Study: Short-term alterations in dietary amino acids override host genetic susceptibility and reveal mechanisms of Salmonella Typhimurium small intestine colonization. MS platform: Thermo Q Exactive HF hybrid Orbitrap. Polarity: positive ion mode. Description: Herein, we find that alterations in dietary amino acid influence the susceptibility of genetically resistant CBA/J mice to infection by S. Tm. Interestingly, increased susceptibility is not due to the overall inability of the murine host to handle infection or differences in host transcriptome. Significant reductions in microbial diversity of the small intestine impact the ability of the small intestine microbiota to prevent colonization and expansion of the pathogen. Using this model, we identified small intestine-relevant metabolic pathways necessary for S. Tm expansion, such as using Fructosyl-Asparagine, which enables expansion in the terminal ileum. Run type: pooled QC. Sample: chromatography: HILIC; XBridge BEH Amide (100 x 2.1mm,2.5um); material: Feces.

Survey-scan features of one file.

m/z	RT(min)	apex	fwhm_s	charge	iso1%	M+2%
116.0705	6.10	2.4e7	2	-	-	-
72.0808	6.10	5.8e6	2	-	-	-
171.1689	6.11	7.1e7	2	1	5	-
116.0705	6.11	3.6e7	1	-	-	-
162.1125	6.11	6.8e6	1	-	-	-
116.0705	6.12	5.2e7	1	-	-	-
171.1689	6.13	7.5e7	3	1	7	1
162.1125	6.13	8.3e6	2	-	-	-
160.0345	6.13	6.1e6	1	-	-	-
187.1078	6.13	4.2e6	4	1	10	-
116.0705	6.16	6.4e7	3	1	6	-
90.9770	6.16	1.1e7	1	-	-	-
116.0705	6.17	6.5e7	4	-	-	-
90.9769	6.19	2.2e7	2	-	-	-
160.0345	6.19	1.7e7	4	1	0	-
296.0093	6.19	5.1e6	5	1	8	1
226.9514	6.20	4.6e7	3	1	4	1
362.9261	6.20	1.0e7	5	1	5	2
498.9010	6.20	5.6e6	5	1	8	3
294.9389	6.20	5.4e6	5	-	-	-
90.9769	6.20	2.2e7	2	1	1	-
158.9641	6.20	1.1e7	6	-	-	-
430.9137	6.20	8.7e6	5	1	7	2
126.0219	6.22	6.1e6	2	-	-	-
126.0219	6.24	7.3e6	1	-	-	-
90.9769	6.24	1.8e7	2	-	-	-
169.9858	6.24	5.7e6	3	-	-	-
126.0219	6.27	8.9e6	3	-	-	-
126.0220	6.28	7.9e6	1	-	-	-
116.0706	6.28	6.1e6	2	-	-	-
171.1690	6.31	3.8e6	1	-	-	-
205.0683	6.42	4.0e7	6	1	6	1
350.1209	6.44	8.4e6	8	-	-	-
367.1498	6.44	6.4e6	7	-	-	-
339.1638	6.44	4.0e6	6	1	14	-
203.0527	6.45	2.0e7	5	1	6	1
328.1389	6.45	2.8e7	8	1	16	-
310.1284	6.45	4.5e6	8	1	16	-
268.1267	6.48	6.3e6	7	1	11	-
153.1585	6.49	5.2e6	5	1	1	-
213.1234	6.50	3.9e6	6	-	-	-
213.1234	6.52	4.2e6	1	-	-	-
213.1234	6.56	5.4e6	3	-	-	-
267.1339	6.56	5.0e6	6	1	16	-
219.1340	6.56	4.8e6	5	-	-	-
219.1340	6.59	6.7e6	2	1	10	-
213.1234	6.59	6.2e6	2	-	-	-
203.0526	6.60	1.9e7	2	-	-	-
276.1442	6.63	1.4e7	8	1	13	-
294.1545	6.63	6.1e7	9	1	13	1
203.0526	6.64	2.4e7	3	1	7	1
316.1366	6.67	5.3e6	20	-	-	-
189.1234	6.69	1.1e7	5	1	8	1
213.1234	6.70	8.0e6	10	-	-	-
187.1078	6.71	1.7e7	6	1	0	-
346.0910	6.75	7.1e6	7	1	12	-
261.1445	6.76	6.1e6	7	-	-	-
387.2964	6.76	5.1e6	4	1	21	2
236.1492	6.77	4.0e6	6	1	11	-
213.1234	6.79	8.9e6	7	1	11	1
276.1441	6.80	7.9e6	9	-	-	-
295.1580	6.80	5.1e6	7	-	-	-
201.9838	6.83	1.9e7	5	1	3	9
176.0918	6.83	5.2e6	3	1	8	-
312.1110	6.87	6.4e6	9	1	12	4
295.1289	6.90	4.3e6	5	1	15	-
247.1289	6.90	3.8e6	15	-	-	-
132.0768	6.92	4.5e6	1	-	-	-
246.1449	6.93	5.9e6	3	1	11	-
132.0767	6.94	4.3e7	2	-	-	-
132.0768	6.95	5.7e7	1	-	-	-
132.0767	6.96	1.0e8	1	-	-	-
133.0800	6.98	8.5e6	2	-	-	-
132.0767	7.00	2.3e8	3	1	4	-
263.1462	7.01	2.1e7	5	1	9	1
292.2018	7.01	1.0e7	7	-	-	-
132.0767	7.01	2.3e8	2	1	4	-
126.1026	7.01	7.2e6	3	-	-	-
126.1026	7.03	7.4e6	2	-	-	-
133.0801	7.03	9.8e6	3	1	2	-
90.0553	7.06	1.8e7	1	-	-	-
132.0767	7.07	1.8e8	4	-	-	-
90.0553	7.07	2.6e7	1	-	-	-
90.0553	7.08	3.4e7	1	-	-	-
90.0553	7.09	4.1e7	1	1	0	-
534.8060	7.09	6.0e6	5	2	54	-
90.0553	7.11	4.1e7	2	1	4	-
312.1110	7.11	8.0e6	13	1	12	4
132.0768	7.13	1.3e7	1	-	-	-
189.1234	7.15	3.8e6	8	1	8	-
198.0874	7.15	7.7e6	1	-	-	-
198.0874	7.18	1.0e7	2	1	9	1
303.1451	7.19	4.3e6	5	-	-	-
173.0922	7.26	3.8e6	4	1	8	-
74.0964	7.27	3.7e6	17	-	-	-
217.1184	7.27	7.6e6	5	1	10	-
120.0655	7.34	5.1e6	1	-	-	-
74.0964	7.34	3.8e6	9	-	-	-
120.0654	7.37	1.5e7	1	-	-	-
279.1267	7.37	4.2e6	4	-	-	-
